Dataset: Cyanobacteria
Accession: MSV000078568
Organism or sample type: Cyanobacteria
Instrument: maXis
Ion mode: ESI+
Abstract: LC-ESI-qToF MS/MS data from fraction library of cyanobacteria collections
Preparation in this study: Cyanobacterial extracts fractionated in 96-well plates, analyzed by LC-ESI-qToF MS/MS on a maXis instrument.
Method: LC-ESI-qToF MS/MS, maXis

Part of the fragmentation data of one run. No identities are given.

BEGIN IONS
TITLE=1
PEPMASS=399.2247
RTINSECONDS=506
357.2057 100
243.2288 51
179.1476 50
369.6732 50
145.9916 48
187.0418 47
229.0511 47
243.0768 47
263.8549 47
341.1772 47
397.2177 47
357.7068 46
396.8569 46
169.0169 44
END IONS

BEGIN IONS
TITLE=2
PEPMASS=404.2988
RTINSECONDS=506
401.2161 100
402.2131 50
217.1630 39
402.2659 31
347.7562 28
229.0933 25
135.0832 24
194.1153 22
215.0976 20
313.1396 20
380.2113 19
401.2799 19
236.8992 18
327.1276 18
END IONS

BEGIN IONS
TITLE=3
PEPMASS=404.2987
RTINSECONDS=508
401.2104 100
402.2086 78
283.2606 9
401.2724 9
402.2841 7
366.1736 7
385.2141 6
175.0775 6
226.9541 6
157.1391 6
217.1515 5
219.1884 5
374.8645 5
154.0710 5
END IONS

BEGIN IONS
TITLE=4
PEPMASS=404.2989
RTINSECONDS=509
401.2070 100
402.2093 55
149.0249 13
289.1790 13
268.9610 12
301.1093 12
330.2414 12
287.2230 11
301.0679 11
383.2210 11
100.0708 11
361.3196 11
197.1493 11
220.0879 10
END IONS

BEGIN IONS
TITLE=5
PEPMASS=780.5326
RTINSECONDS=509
399.2115 100
401.2097 61
400.2136 52
402.2091 20
403.2823 14
156.1372 4
300.1458 4
403.2180 4
404.2911 3
243.0696 3
402.3389 3
649.4487 2
175.0738 2
217.1574 2
END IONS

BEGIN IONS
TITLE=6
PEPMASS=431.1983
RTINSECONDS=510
226.9496 100
244.0810 62
227.9531 59
428.3423 52
210.0937 47
289.0803 42
203.1168 41
145.0961 37
217.1072 36
243.0674 35
271.0728 35
428.1735 35
404.2003 34
165.0895 33
END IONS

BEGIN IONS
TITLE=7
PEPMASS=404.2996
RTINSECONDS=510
401.2103 100
402.2083 94
395.6842 32
133.0992 30
288.8600 28
393.6957 28
401.4127 28
209.0959 28
210.1244 25
335.2573 25
334.9112 24
402.2942 24
402.3341 24
333.2418 22
END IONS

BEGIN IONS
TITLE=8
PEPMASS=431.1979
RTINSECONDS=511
226.9498 100
227.9537 35
390.2400 30
380.3076 27
212.1249 26
366.2104 26
240.0577 25
312.2803 25
137.0793 23
365.2589 23
382.9821 23
119.0830 23
140.9835 23
347.2695 22
END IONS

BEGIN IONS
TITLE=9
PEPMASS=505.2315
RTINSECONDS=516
444.1858 100
445.1854 59
355.1052 50
446.1857 25
445.2289 10
320.8689 7
246.9193 7
349.2630 6
376.7952 6
309.1684 6
443.1822 6
377.2744 6
486.2170 6
259.1301 6
END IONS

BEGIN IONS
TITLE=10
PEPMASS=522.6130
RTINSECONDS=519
346.1845 100
121.1069 88
249.1094 83
299.1508 80
448.3727 80
519.2924 72
325.1618 71
249.0794 69
271.0893 69
277.1844 68
357.3358 68
478.8536 68
355.2999 65
369.3022 65
END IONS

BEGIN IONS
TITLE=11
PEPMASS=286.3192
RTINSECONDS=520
268.3021 100
207.1710 55
167.8033 54
210.9996 48
284.3260 45
208.1305 45
264.1656 45
107.9703 44
113.0617 44
284.2274 42
145.1251 41
217.1134 40
149.1293 39
189.1653 39
END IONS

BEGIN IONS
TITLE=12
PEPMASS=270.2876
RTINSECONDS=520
263.2931 100
238.8268 98
158.9641 96
250.1517 93
213.1702 91
203.0575 88
112.0126 77
165.0642 75
220.8235 75
125.1010 73
159.0782 68
210.9563 66
58.0841 64
217.0108 64
END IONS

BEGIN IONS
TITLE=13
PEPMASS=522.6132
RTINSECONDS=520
482.3047 100
249.1394 96
317.9046 96
312.2004 88
371.0676 88
347.2706 86
475.2511 84
479.3071 82
331.2256 80
321.2449 79
451.1923 79
113.0554 77
320.8669 77
151.0381 75
END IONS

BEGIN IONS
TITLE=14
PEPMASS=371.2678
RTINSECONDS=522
355.0656 100
301.2142 84
369.2598 73
285.0053 41
356.0672 38
301.2472 37
250.9706 33
317.2413 33
173.1527 32
369.1702 31
294.6866 30
313.2876 29
369.3865 29
238.9080 28
END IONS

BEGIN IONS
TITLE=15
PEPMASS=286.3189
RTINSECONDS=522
284.2921 100
119.0930 58
280.0410 54
150.0005 50
260.1959 49
284.3364 49
162.1345 48
193.1185 48
161.1403 47
156.9569 46
270.2808 46
228.0674 45
215.2203 40
265.9018 38
END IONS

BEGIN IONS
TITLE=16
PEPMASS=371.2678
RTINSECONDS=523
355.0714 100
282.0596 89
275.7324 74
301.2098 71
356.0793 66
369.3031 63
185.0905 51
238.8669 51
294.2293 51
351.2275 48
311.0764 46
329.2550 45
180.9234 43
269.2613 43
END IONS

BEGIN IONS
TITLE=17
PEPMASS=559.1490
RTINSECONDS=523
339.1312 100
557.3435 86
186.1831 74
187.1510 71
220.9390 71
361.2516 69
557.1636 69
356.9180 64
418.1212 64
367.6755 61
307.1859 60
457.0359 60
257.0760 58
501.2439 58
END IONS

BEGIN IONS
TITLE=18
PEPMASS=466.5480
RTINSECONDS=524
187.0505 100
252.0504 97
119.0857 90
170.0822 87
429.2914 87
272.2412 85
391.7015 85
121.1050 83
403.2139 83
166.0630 82
257.0985 82
203.1032 80
208.1767 80
347.1710 80
END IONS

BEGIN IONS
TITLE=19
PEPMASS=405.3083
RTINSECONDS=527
403.2806 100
171.1166 22
268.1459 21
288.1614 20
229.1088 19
342.7247 19
313.2705 18
108.8883 18
251.1668 18
275.1711 18
392.6747 18
302.1740 17
269.8724 17
362.2964 17
END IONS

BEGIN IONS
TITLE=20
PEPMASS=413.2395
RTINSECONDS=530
206.0850 100
364.1606 100
301.2131 95
375.2908 93
411.2816 93
372.1672 92
175.0663 88
151.0767 85
285.0339 85
294.1325 85
239.1766 82
375.2022 82
206.8943 80
411.2430 80
END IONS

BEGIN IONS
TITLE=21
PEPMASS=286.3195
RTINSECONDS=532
284.2925 100
268.2978 5
284.1195 5
239.0413 4
109.1039 4
210.1009 4
192.7863 4
193.8183 4
95.0878 4
223.1828 4
197.1290 3
254.9481 3
160.1184 3
252.7256 3
END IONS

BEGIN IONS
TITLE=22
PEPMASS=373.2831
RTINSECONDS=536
371.1630 100
371.2448 53
317.2475 34
307.2302 32
201.1163 31
316.1923 29
111.1171 29
265.1683 29
179.1445 26
325.0894 25
353.7032 25
170.9988 24
236.9967 24
267.1584 24
END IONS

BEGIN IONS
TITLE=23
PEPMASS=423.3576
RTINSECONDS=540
318.1627 100
288.9257 42
421.2685 40
421.3380 39
421.2411 35
97.1053 32
313.2075 32
356.9308 27
161.9577 26
420.2200 26
131.0164 26
262.7095 25
176.9999 23
301.1651 23
END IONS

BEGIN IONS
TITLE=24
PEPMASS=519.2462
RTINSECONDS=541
444.1874 100
445.1907 94
355.1116 75
356.1187 43
357.1057 33
517.3759 27
382.2990 20
356.0666 19
371.2600 18
158.9606 18
239.0980 18
162.9189 17
359.2126 17
393.3418 17
END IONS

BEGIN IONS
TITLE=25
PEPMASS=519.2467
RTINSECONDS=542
355.1122 100
444.1833 94
356.1148 70
517.3792 38
244.9145 33
446.1832 30
445.1949 28
221.1109 21
181.0870 18
270.3115 18
177.0846 18
137.0590 17
481.7158 17
253.0878 16
END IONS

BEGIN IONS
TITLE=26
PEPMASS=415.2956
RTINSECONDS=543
355.2608 100
356.2671 38
413.2278 24
260.0721 16
296.2411 16
360.7493 9
367.3404 9
165.0620 9
267.1305 9
109.1045 9
301.1617 9
301.1375 8
396.8423 8
293.1317 8
END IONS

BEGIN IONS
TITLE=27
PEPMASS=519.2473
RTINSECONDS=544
355.1081 100
270.3156 46
517.3632 38
445.1887 35
446.1934 32
357.1339 30
375.2314 30
357.1075 28
441.3775 27
232.0430 26
301.0028 26
317.1571 26
317.9727 26
516.3483 25
END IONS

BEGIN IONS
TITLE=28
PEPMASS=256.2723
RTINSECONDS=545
159.9630 100
159.1185 79
234.1268 79
65.0049 78
217.0373 75
156.1082 72
254.0825 69
84.8820 66
222.1919 66
96.9601 62
237.2213 62
240.2641 62
249.9065 62
233.9076 60
END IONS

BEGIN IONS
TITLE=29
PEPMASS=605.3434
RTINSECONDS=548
339.1353 100
428.2136 32
340.1379 32
603.4067 18
341.1457 15
123.0399 9
429.2105 8
454.2374 8
539.3246 8
379.9254 8
346.2374 7
405.3066 7
184.1100 7
235.1268 7
END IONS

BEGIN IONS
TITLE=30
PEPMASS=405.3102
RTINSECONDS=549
200.9480 100
143.0782 98
281.1551 90
249.1362 88
150.9871 86
396.9850 86
365.3159 83
243.9190 81
150.0276 78
283.2644 78
386.1957 78
239.1995 76
272.9510 76
337.6565 76
END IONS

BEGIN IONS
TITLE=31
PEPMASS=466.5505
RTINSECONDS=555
463.2710 100
398.9364 89
418.1120 81
258.9035 77
385.2288 77
209.1188 71
347.8597 71
421.3735 70
195.1478 69
325.1220 69
295.1552 67
297.0101 66
223.1296 64
403.1765 64
END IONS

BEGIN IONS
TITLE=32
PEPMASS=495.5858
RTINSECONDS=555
226.9507 100
382.3052 69
358.1559 66
362.9185 66
391.8183 63
285.2360 58
153.1286 57
293.2088 56
493.5560 56
320.2214 53
493.8302 53
158.9628 52
149.0901 50
151.1454 50
END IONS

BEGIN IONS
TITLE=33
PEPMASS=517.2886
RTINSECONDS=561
435.1937 100
436.1937 42
515.3621 18
339.1321 18
243.9380 15
514.3935 14
483.3928 13
429.2097 13
225.0497 11
428.2105 11
437.2072 11
481.3176 10
242.9293 10
470.0935 10
END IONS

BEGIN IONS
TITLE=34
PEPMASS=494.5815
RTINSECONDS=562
226.9510 100
288.9187 43
158.9802 37
385.2215 35
492.5463 34
367.2210 31
124.1168 31
451.3440 30
236.9360 28
289.9303 27
323.1734 27
177.1688 27
313.2689 27
356.9095 27
END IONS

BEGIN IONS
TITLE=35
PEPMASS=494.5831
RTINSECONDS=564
226.9520 100
362.9265 81
492.5527 64
288.9276 41
492.3713 37
397.3258 30
491.2882 28
363.2497 27
453.7793 27
286.8929 25
217.0873 25
361.2292 25
489.2218 25
470.2675 24
END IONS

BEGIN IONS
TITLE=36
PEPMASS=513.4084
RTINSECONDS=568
495.3827 100
226.9504 67
511.3779 63
496.3780 61
443.3453 59
343.2559 50
297.2270 49
425.3489 45
435.1928 45
253.1529 43
413.2979 43
481.3622 43
511.4556 43
225.2328 41
END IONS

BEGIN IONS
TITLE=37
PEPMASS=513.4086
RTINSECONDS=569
511.3813 100
495.3760 81
496.3860 78
413.3006 52
345.2401 50
481.3559 41
276.2039 39
435.1819 39
208.1461 35
185.1439 34
264.1322 34
465.3670 34
265.1732 33
178.0939 32
END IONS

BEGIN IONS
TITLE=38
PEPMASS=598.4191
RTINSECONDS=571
596.4202 100
430.9164 91
529.4236 90
595.3656 83
226.9546 64
530.4302 64
595.9334 53
555.3527 50
562.3325 50
342.1992 50
587.8975 50
589.2817 50
595.9003 50
125.0623 49
END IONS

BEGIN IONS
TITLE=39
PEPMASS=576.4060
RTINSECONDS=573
565.8969 100
574.3029 100
363.1981 94
449.3381 94
226.9517 92
211.9263 90
365.1651 90
254.1431 89
288.9323 82
185.1237 81
269.0952 81
573.8320 81
339.1678 79
182.8994 74
END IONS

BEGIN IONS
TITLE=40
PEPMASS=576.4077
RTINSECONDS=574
574.2929 100
566.3878 97
194.1191 91
447.0634 90
473.3005 90
281.0883 88
306.8877 88
415.1680 88
445.3064 88
306.9281 84
408.1832 83
94.0364 81
451.2046 81
253.1417 78
END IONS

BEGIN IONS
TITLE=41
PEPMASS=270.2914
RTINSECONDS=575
223.2084 100
219.2071 95
231.2500 81
235.2403 78
251.0852 78
241.1707 75
178.1621 73
170.1012 69
244.0749 69
141.1623 68
222.9914 64
268.2117 63
252.2690 61
184.8882 59
END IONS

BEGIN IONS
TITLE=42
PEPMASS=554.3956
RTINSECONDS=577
442.2594 100
289.1864 87
537.7625 85
372.0961 84
481.5578 84
543.8838 84
519.7712 80
551.9077 80
433.2624 79
161.0935 77
193.0810 77
200.9600 77
221.2209 77
543.3699 77
END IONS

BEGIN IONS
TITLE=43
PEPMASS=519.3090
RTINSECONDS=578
435.1965 100
436.1960 41
517.3553 19
516.3403 17
263.1583 16
517.2736 16
495.2478 13
166.1358 12
270.3170 12
279.0841 12
261.1519 11
290.9185 11
319.1913 11
365.3029 11
END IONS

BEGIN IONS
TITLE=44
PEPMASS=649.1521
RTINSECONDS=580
647.4194 100
226.9508 91
369.0891 63
147.0407 51
647.4912 48
637.1083 44
129.0681 43
337.1522 40
590.3198 38
299.1142 38
349.0833 38
583.4070 37
620.4105 37
240.9112 36
END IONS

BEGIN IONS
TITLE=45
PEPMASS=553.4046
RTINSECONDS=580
550.6352 100
550.7143 68
488.8912 67
551.3540 67
232.1285 65
488.2930 57
255.0707 52
542.8831 52
280.9007 51
361.2294 49
533.7142 49
542.3964 47
263.0971 45
342.3422 45
END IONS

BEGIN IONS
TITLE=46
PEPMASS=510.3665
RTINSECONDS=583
508.5776 100
194.1354 37
299.1649 37
381.2868 36
445.8140 35
281.3015 33
291.1347 33
209.1571 32
271.1684 32
254.1460 31
282.2668 31
149.1276 29
253.0939 29
199.1216 29
END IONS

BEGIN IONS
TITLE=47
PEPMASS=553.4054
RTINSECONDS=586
249.1468 100
433.2991 93
417.0027 86
272.6946 72
550.5266 71
287.2402 68
203.0384 67
551.8955 67
430.9124 66
250.1429 64
462.2528 64
507.3758 64
162.0418 63
450.3005 63
END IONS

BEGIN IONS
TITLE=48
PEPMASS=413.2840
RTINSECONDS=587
410.4697 100
411.4712 65
411.3058 29
371.1583 26
355.2179 21
284.7701 19
410.7561 18
173.0986 17
257.1555 17
345.1861 16
379.3275 16
383.3299 16
235.1270 15
244.7994 15
END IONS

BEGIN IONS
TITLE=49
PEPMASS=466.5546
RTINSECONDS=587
177.0877 100
242.2834 95
299.3236 73
231.0984 72
366.2268 65
434.4928 61
359.2384 59
264.9299 57
109.1136 56
463.7837 56
329.2478 54
246.8617 53
219.9321 52
235.0660 52
END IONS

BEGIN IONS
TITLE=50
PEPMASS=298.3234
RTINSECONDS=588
184.8885 100
186.2241 24
296.2153 24
258.2768 22
160.9691 22
224.2463 21
262.1383 21
240.2312 20
236.7831 19
133.0816 18
217.0285 18
90.9779 18
269.1109 18
252.8769 17
END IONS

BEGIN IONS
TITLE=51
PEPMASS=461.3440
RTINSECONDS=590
147.0412 100
347.2231 80
458.3090 66
426.2730 61
416.2140 55
222.1625 53
459.3189 52
343.2326 50
459.3815 50
213.0195 49
345.2484 49
226.9491 48
183.0634 47
329.1823 47
END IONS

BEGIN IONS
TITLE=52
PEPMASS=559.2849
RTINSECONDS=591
355.1083 100
444.1808 33
356.1136 31
357.1098 11
446.1892 8
445.1854 7
557.3529 4
557.4070 4
358.1096 4
226.9531 3
555.3780 3
249.1144 3
288.9178 3
361.2290 3
END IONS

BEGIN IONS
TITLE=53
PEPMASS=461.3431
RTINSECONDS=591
332.2619 100
459.8166 98
459.2972 96
286.0168 93
458.6950 91
147.0378 80
185.0341 80
381.1972 80
458.4625 79
209.1052 77
400.2332 75
129.0722 71
359.2039 71
442.8525 71
END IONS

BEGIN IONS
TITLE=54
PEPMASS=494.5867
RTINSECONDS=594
226.9479 100
288.9247 67
492.5473 51
360.7853 41
386.2485 41
205.0987 34
491.3381 33
145.0728 32
170.8670 32
399.2421 32
242.2865 31
492.7375 31
111.1283 30
158.9613 30
END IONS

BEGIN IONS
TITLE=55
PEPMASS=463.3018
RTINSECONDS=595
461.3295 100
165.1770 32
115.0302 28
145.9923 28
159.1113 28
331.2213 27
133.9553 26
208.1421 26
173.1531 26
293.1715 25
109.0987 25
237.1108 23
277.1248 23
394.9832 23
END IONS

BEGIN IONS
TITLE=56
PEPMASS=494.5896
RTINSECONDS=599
226.9491 100
357.1348 48
492.5511 34
408.2692 31
478.0324 29
171.0798 26
247.0979 26
415.2749 26
300.6901 24
329.1809 24
191.1214 23
242.2853 23
412.9020 23
215.0914 22
END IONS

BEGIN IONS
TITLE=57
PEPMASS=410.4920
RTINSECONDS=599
371.1576 100
139.0110 50
236.2039 48
301.1349 46
329.0726 43
254.9988 42
407.4453 40
158.9664 39
408.3254 37
279.9235 35
391.3127 35
367.8907 34
364.8741 31
END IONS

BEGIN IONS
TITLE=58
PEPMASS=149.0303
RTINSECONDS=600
133.9582 100
123.9651 92
105.9532 60
121.0307 38
132.0801 23
120.0870 18
134.0933 18
135.1010 16
END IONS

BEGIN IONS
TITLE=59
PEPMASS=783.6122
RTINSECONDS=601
393.2972 100
413.2661 58
414.2695 24
394.3010 19
395.3054 9
301.1394 7
452.2217 5
415.2667 5
715.4842 5
782.0745 5
275.2657 5
301.1911 5
226.9518 4
189.0133 4
END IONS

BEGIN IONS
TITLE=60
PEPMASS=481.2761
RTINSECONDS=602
413.2654 100
414.2684 45
415.2748 4
301.1374 4
416.2736 3
479.3202 3
270.2833 2
347.2170 2
345.8613 2
END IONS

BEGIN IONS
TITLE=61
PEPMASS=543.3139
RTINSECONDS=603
339.1369 100
340.1389 27
428.2128 23
429.2163 6
341.1425 3
430.2176 2
318.1583 2
333.1454 2
END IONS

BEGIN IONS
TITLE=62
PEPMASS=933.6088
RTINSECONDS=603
339.1364 100
543.2874 68
428.2113 30
544.2908 28
340.1392 23
545.3015 14
429.2152 9
413.2668 9
546.3055 5
414.2659 3
341.1442 3
430.2164 3
333.1454 2
END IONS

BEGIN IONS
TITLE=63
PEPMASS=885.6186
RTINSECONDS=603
495.3005 100
496.3023 54
494.5671 51
413.2658 48
495.5639 29
414.2723 16
495.3795 16
497.3040 16
362.9182 14
301.1461 11
493.5771 10
226.9525 10
415.2600 10
495.6749 10
END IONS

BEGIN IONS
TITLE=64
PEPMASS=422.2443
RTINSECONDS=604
318.1616 100
303.1382 56
319.1649 18
225.0922 17
162.0683 14
304.1430 13
213.0947 9
226.0958 8
240.1122 8
239.1107 7
105.0703 6
178.0843 5
276.0889 5
146.1775 5
END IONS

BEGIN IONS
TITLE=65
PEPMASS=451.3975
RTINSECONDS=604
413.2674 100
414.2706 15
301.1355 3
411.0414 3
189.0479 3
305.1796 2
413.1633 2
413.2107 2
125.0637 2
351.1855 2
END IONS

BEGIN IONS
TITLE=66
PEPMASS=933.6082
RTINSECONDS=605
339.1358 100
543.2870 63
428.2112 54
545.3027 52
544.2897 26
340.1396 23
546.3046 21
429.2143 20
413.2686 14
341.1466 10
226.9491 4
413.1913 4
251.0682 3
547.3072 3
END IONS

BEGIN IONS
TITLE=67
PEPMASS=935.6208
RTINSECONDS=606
339.1356 100
428.2104 63
543.2856 41
545.3010 39
340.1380 24
429.2139 22
544.2908 17
546.3032 14
413.2641 13
341.1394 6
430.2165 5
413.1865 4
547.3065 3
414.1936 2
END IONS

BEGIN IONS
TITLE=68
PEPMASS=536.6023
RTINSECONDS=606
318.1599 100
303.1392 45
319.1654 25
225.0880 23
213.0923 23
496.3048 20
105.0698 18
495.2953 18
239.1030 15
317.1525 15
423.2316 15
226.0889 12
240.1138 11
534.3668 10
END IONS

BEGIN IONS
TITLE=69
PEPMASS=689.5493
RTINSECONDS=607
413.2680 100
686.4423 89
414.2085 88
158.9625 79
226.9524 76
400.8043 73
434.2904 73
647.7342 66
135.1110 61
243.0476 61
296.1967 61
172.0830 57
339.1323 57
687.5494 57
END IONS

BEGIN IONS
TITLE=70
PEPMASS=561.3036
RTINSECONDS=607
444.1848 100
355.1097 98
445.1878 39
356.1127 31
446.1868 16
357.1086 10
358.1068 5
447.1854 5
559.2618 4
559.5604 3
558.5552 3
297.0944 2
END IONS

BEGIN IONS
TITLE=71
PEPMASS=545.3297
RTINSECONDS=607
339.1364 100
428.2098 64
340.1374 24
429.2124 22
413.2625 12
430.2206 7
413.1861 7
333.1452 5
341.1448 5
431.2185 5
415.1928 4
311.2058 4
543.3779 4
543.2864 4
END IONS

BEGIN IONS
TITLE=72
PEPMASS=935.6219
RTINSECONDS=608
339.1347 100
428.2094 72
545.3024 44
543.2850 38
340.1376 27
546.3023 18
544.2894 15
429.2153 14
414.2680 7
413.2666 6
547.3043 5
413.1847 5
430.2154 4
341.1440 4
END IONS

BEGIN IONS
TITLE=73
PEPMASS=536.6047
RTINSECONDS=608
318.1595 100
303.1388 46
225.0925 19
239.1044 17
495.2939 16
284.2978 15
453.7743 13
362.9372 12
533.3705 12
317.1528 11
534.4629 10
319.1615 10
422.2168 10
425.2313 10
END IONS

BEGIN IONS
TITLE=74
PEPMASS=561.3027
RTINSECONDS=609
355.1091 100
444.1848 71
356.1138 31
445.1878 23
357.1091 7
559.2631 6
446.1876 6
558.5507 3
447.1841 3
358.1119 3
559.3744 3
559.5510 2
END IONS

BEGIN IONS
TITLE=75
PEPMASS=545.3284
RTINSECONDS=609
339.1351 100
428.2102 47
340.1389 36
429.2096 17
341.1389 12
413.1847 10
413.2726 9
414.2773 8
543.3777 7
201.9919 6
482.3791 6
257.1733 6
334.1511 6
427.7795 5
END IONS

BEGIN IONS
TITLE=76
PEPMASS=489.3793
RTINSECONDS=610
211.0570 100
212.0609 10
413.2670 9
373.9375 5
414.2668 5
213.0644 4
216.9207 4
487.3240 4
257.0585 3
414.3623 3
361.3282 3
424.8911 3
226.9546 3
172.1144 3
END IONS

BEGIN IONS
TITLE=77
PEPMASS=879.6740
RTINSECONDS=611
211.0579 100
489.3554 76
413.2661 32
490.3535 32
301.1356 17
491.3572 16
414.2733 15
200.9541 15
494.5685 14
224.9429 12
876.9409 11
319.1668 11
219.1049 10
336.9319 10
END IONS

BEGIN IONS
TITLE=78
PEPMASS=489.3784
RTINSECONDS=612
211.0575 100
413.2637 28
487.3174 15
212.0593 11
414.2774 10
216.9194 9
226.9493 8
444.9428 8
288.9137 8
424.1540 7
480.7557 7
485.6855 7
458.3268 6
422.2791 6
END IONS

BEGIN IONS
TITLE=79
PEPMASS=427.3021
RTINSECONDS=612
226.9514 100
158.9643 60
425.4906 45
424.4897 42
181.1266 30
113.0367 29
185.0902 28
391.8129 27
153.1314 25
407.3813 25
261.1075 24
128.9903 23
311.2961 23
357.1494 23
END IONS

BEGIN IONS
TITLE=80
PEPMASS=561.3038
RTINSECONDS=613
355.1098 100
444.1851 30
356.1131 25
445.1873 11
357.1090 10
446.1872 5
558.5532 2
END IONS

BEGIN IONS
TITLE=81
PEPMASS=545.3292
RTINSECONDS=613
339.1354 100
340.1395 34
428.2094 28
429.2122 8
413.2565 6
543.4066 5
341.1384 4
413.1940 4
342.1481 4
430.2270 4
414.1915 3
340.6994 3
480.1013 3
251.0739 3
END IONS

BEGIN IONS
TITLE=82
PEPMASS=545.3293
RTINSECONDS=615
339.1349 100
340.1384 21
428.2105 15
429.2115 7
413.1850 5
430.2229 4
341.1421 3
413.2649 3
461.1976 2
335.1597 2
543.3934 2
END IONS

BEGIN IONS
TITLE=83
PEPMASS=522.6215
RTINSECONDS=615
184.8882 100
320.8651 99
520.5844 84
375.2705 79
395.2270 77
500.8789 75
388.8470 70
521.0927 70
414.2607 68
464.4428 64
417.2356 61
456.8365 61
480.7770 60
268.9662 58
END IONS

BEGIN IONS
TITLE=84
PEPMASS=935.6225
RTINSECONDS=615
339.1348 100
545.3002 71
340.1400 38
428.2091 32
226.9558 29
546.3058 27
388.8522 13
413.2681 12
547.3054 8
543.2841 8
429.2124 8
266.0728 7
410.4854 7
251.0705 7
END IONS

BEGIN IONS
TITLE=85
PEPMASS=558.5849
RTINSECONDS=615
355.1089 100
444.1846 47
356.1130 17
445.1874 16
357.1095 8
446.1845 5
556.3538 2
END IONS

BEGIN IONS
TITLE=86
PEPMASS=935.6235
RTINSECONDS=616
339.1358 100
545.3051 72
428.2132 60
340.1411 28
546.3111 28
429.2143 20
413.2676 16
430.2157 11
226.9500 11
543.2836 9
341.1448 8
413.1891 8
320.8723 7
547.3105 6
END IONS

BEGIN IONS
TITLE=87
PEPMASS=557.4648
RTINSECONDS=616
355.1100 100
444.1862 61
356.1134 14
445.1888 13
555.3976 7
282.2698 2
459.3640 2
60.9850 2
317.1240 2
349.6844 2
355.6897 2
216.9191 2
421.3445 2
438.2828 2
END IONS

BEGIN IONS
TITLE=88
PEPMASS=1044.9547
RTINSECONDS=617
522.5941 100
523.5995 60
430.9136 33
524.6087 17
545.2906 15
762.3082 12
301.2090 12
995.6496 11
216.1646 11
188.9194 10
267.1265 10
252.0910 10
362.9247 10
644.3690 10
END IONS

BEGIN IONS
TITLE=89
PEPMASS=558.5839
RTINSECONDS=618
355.1106 100
444.1848 52
356.1149 24
445.1895 8
226.9488 5
357.1019 5
444.2572 4
446.1868 4
354.9018 3
278.1160 3
370.3036 3
284.2522 3
489.3661 3
249.1737 3
END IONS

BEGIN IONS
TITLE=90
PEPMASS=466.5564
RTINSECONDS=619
427.2848 100
395.2033 46
430.2695 46
226.9460 45
310.9728 40
464.4085 38
233.0491 37
251.1462 37
339.3636 37
131.0459 36
166.0856 36
169.0866 36
189.1211 36
144.0818 35
END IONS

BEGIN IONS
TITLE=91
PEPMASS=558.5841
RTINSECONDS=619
355.1096 100
444.1825 64
445.1877 26
356.1131 9
555.4269 6
277.1021 6
446.1782 6
306.1805 4
425.1377 4
405.1989 4
302.2758 4
271.2849 4
276.9813 4
341.1364 4
END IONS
